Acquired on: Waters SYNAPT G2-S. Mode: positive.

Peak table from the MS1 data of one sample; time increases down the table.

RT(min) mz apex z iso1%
20.47 223.2160 5.4e2 - -
20.55 823.2788 2.0e3 - -
20.55 739.1464 1.1e3 - -
20.55 431.1192 1.0e3 - -
20.55 576.2682 8.0e2 - -
20.55 540.3454 6.7e2 - -
20.55 787.2538 6.0e2 - -
20.61 739.1567 8.9e2 - -
20.61 104.1069 7.7e2 - -
20.61 611.3512 7.4e2 - -
20.61 329.2271 5.9e2 - -
20.61 619.2939 5.6e2 - -
20.61 735.1616 5.2e2 - -
20.69 684.0874 1.4e3 - -
20.69 259.2815 1.1e3 - -
20.69 827.2222 9.7e2 - -
20.69 799.3248 9.2e2 - -
20.69 721.2403 8.8e2 - -
20.69 842.2943 8.1e2 - -
20.69 839.2008 8.1e2 - -
20.69 745.2301 6.9e2 - -
20.69 513.3639 6.7e2 - -
20.69 722.2520 6.7e2 - -
20.69 388.3924 5.7e2 - -
20.69 839.2490 5.4e2 - -
20.69 849.3789 5.4e2 - -
20.69 176.1065 4.7e2 - -
20.76 538.1706 8.5e2 - -
20.76 701.2185 7.7e2 - -
20.76 615.2133 5.7e2 - -
20.76 320.2937 5.5e2 - -
20.76 515.2554 5.4e2 - -
20.82 634.0994 1.5e3 - -
20.82 519.1319 1.1e3 - -
20.82 409.2812 7.7e2 - -
20.82 825.2863 7.1e2 - -
20.82 539.2729 6.6e2 - -
20.82 517.3441 6.0e2 - -
20.82 170.1290 5.1e2 - -
20.90 659.0679 1.1e3 - -
20.90 577.3676 7.5e2 - -
20.96 539.3433 2.0e3 - -
20.96 663.4410 6.8e2 - -
20.96 756.3042 4.6e2 - -
21.04 522.5944 6.5e2 - -
21.10 721.2597 1.4e3 - -
21.10 786.3237 1.3e3 - -
21.10 709.1303 1.2e3 - -
21.10 618.0979 1.0e3 - -
21.10 306.3047 6.1e2 - -
21.10 668.6130 4.9e2 - -
21.18 533.3457 6.8e2 - -
21.24 701.0664 1.1e3 - -
21.24 825.2962 1.0e3 - -
21.24 367.1542 8.3e2 - -
21.24 372.3287 7.0e2 - -
21.24 537.2961 6.1e2 - -
21.24 285.2024 5.0e2 - -
21.30 683.1922 8.1e2 - -
21.30 726.2139 7.9e2 - -
21.30 333.1679 7.1e2 - -
21.30 795.1243 6.1e2 - -
21.30 737.1561 5.4e2 - -
21.39 760.3171 2.5e3 - -
21.39 841.1565 1.5e3 - -
21.39 815.2119 9.0e2 - -
21.39 717.2422 8.5e2 - -
21.39 663.3243 5.5e2 - -
21.45 557.0969 1.1e3 - -
21.45 237.1958 9.2e2 - -
21.45 805.2530 8.2e2 - -
21.45 839.2613 6.9e2 - -
21.45 649.4198 6.6e2 - -
21.45 505.1000 6.4e2 - -
21.53 837.2306 1.3e3 - -
21.53 661.3781 1.1e3 - -
21.53 619.2942 6.5e2 - -
21.53 479.2738 6.2e2 - -
21.53 766.1657 5.9e2 - -
21.53 552.1892 4.8e2 - -
21.59 811.2702 1.6e3 - -
21.59 764.2728 1.5e3 - -
21.59 756.1269 1.0e3 - -
21.59 230.1508 7.8e2 - -
21.59 836.2128 6.6e2 - -
21.59 687.2422 4.9e2 - -
21.67 585.2883 8.0e2 - -
21.67 583.1738 6.8e2 - -
21.67 718.2536 6.0e2 - -
21.67 684.0971 5.3e2 - -
21.73 825.2675 1.5e3 - -
21.73 807.2884 1.1e3 - -
21.73 273.1675 1.1e3 - -
21.73 744.1996 1.0e3 - -
21.73 329.3151 8.8e2 - -
21.73 825.3085 8.5e2 - -
21.73 517.3418 8.3e2 - -
21.73 213.8464 6.4e2 - -
21.79 763.2038 6.1e2 - -
21.79 534.1080 5.8e2 - -
